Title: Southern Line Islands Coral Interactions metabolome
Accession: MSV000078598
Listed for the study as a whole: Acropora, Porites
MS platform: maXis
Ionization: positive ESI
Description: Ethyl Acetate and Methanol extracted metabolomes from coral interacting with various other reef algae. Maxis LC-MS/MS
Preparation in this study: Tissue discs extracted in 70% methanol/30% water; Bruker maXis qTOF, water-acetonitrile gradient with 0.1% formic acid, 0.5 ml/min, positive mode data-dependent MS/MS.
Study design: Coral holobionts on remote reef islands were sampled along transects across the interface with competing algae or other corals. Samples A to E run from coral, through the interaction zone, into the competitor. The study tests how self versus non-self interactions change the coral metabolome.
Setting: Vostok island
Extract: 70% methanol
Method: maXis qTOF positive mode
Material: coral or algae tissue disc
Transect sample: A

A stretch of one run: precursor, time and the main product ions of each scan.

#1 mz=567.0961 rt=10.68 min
227.031 999
159.019 389
520.771 201
153.106 133
565.566 133
564.581 130
564.850 126
521.797 125
509.537 123
565.542 106
395.393 97
251.752 94
432.135 92
548.773 85
501.517 84
180.146 82
195.168 82
278.914 80
319.334 80
485.651 80
513.622 79
124.157 77
253.188 77
363.270 77
439.486 77
508.504 77
248.215 75
479.425 75

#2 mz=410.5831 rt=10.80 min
156.194 999
93.109 815
103.881 802
194.244 789
191.179 776
275.273 710
179.176 697
142.989 657
151.127 644
278.284 644
277.239 631
351.363 631
121.106 618
137.107 618
84.051 605
235.143 592
198.192 565
138.181 552
263.267 552
219.141 539
302.286 539
344.339 526
223.172 513
341.328 513
349.344 513
141.013 500
277.209 486
357.261 486

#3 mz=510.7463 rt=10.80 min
510.751 999
508.771 557
508.520 260
507.511 160
492.731 131
507.756 118
399.833 92
412.331 87
464.703 86
129.139 82
216.242 82
441.461 82
445.544 82
469.542 82
116.095 81
218.767 81
166.150 79
333.409 79
415.960 79
377.371 77
333.329 74
394.355 74
165.195 73
173.079 73
172.179 71
241.173 71
125.139 69
149.144 69

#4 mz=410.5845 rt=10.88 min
167.131 999
157.198 753
337.318 753
123.160 721
332.179 721
138.178 688
109.089 639
123.087 590
211.128 573
169.100 557
162.155 524
351.312 524
373.414 524
334.334 508
378.331 508
382.205 459
253.231 442
352.305 442
363.325 442
408.352 442
154.158 393

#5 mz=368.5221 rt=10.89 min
322.299 999
163.145 956
252.196 956
102.129 934
110.143 934
103.127 912
111.117 825
209.157 695
145.193 673
233.161 543
327.091 261
276.825 217
301.910 109

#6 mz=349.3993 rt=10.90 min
347.332 999
180.211 685
123.124 617
347.378 519
293.314 490
276.299 470
307.360 441
132.147 431
185.203 431
179.206 421
148.172 382
167.097 372
181.219 362
175.208 343
163.128 333
277.269 323
283.686 323
304.377 304
235.217 264
307.336 245
275.304 206
349.402 206
305.225 157
290.319 98

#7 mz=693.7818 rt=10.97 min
693.777 999
227.030 139
692.036 133
159.016 87
494.752 72
624.648 72
108.122 67
367.245 63
378.255 61
379.305 59
527.485 59
287.772 58
639.752 58
691.033 58
297.106 57
573.691 56
181.215 55
353.031 53
149.186 52
295.807 52
349.387 52
365.340 52
519.692 52
544.578 52
563.519 52
279.226 51
323.252 51
605.622 51

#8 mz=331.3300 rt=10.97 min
331.326 999
108.004 160
273.242 150
139.086 147
157.159 143
265.195 136
215.198 126
231.176 126
109.142 123
171.058 119
160.166 116
329.306 116
190.234 112
235.218 112
135.168 109
263.215 102
292.162 102
252.856 92
311.230 92
195.171 89
152.821 41

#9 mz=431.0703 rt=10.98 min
159.022 999
227.040 466
235.217 324
429.493 303
165.152 282
173.058 272
293.247 272
147.176 261
363.394 256
173.196 251
216.159 251
385.343 246
127.162 241
203.179 241
277.242 241
306.738 241
320.318 241
255.248 235
331.217 235
370.389 235
429.434 235
195.065 230
385.464 230
413.411 230
419.773 230
190.225 225
329.322 220
335.313 220

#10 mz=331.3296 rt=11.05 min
273.242 999
107.122 917
199.062 737
229.192 737
185.176 721
252.852 721
304.701 704
123.121 688
91.083 672
138.103 672
101.092 655
121.139 655
188.203 622
117.111 606
131.127 606
126.064 590
252.217 573
274.259 491
290.283 491
329.287 377
256.094 328
122.135 278
50.027 164
323.004 82

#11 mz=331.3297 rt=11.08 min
331.329 999
123.133 158
238.233 152
273.243 145
186.209 142
329.318 142
315.297 139
220.215 133
216.246 130
265.196 127
134.023 124
123.093 114
271.253 114
329.210 108
270.280 99
275.218 93
329.380 80
70.887 71
276.236 19
280.050 19

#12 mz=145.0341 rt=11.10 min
122.013 999
103.996 783
105.992 554
132.008 554
132.113 323
124.011 295
120.126 288
105.003 251
134.028 251
133.016 237
134.010 237
132.131 101
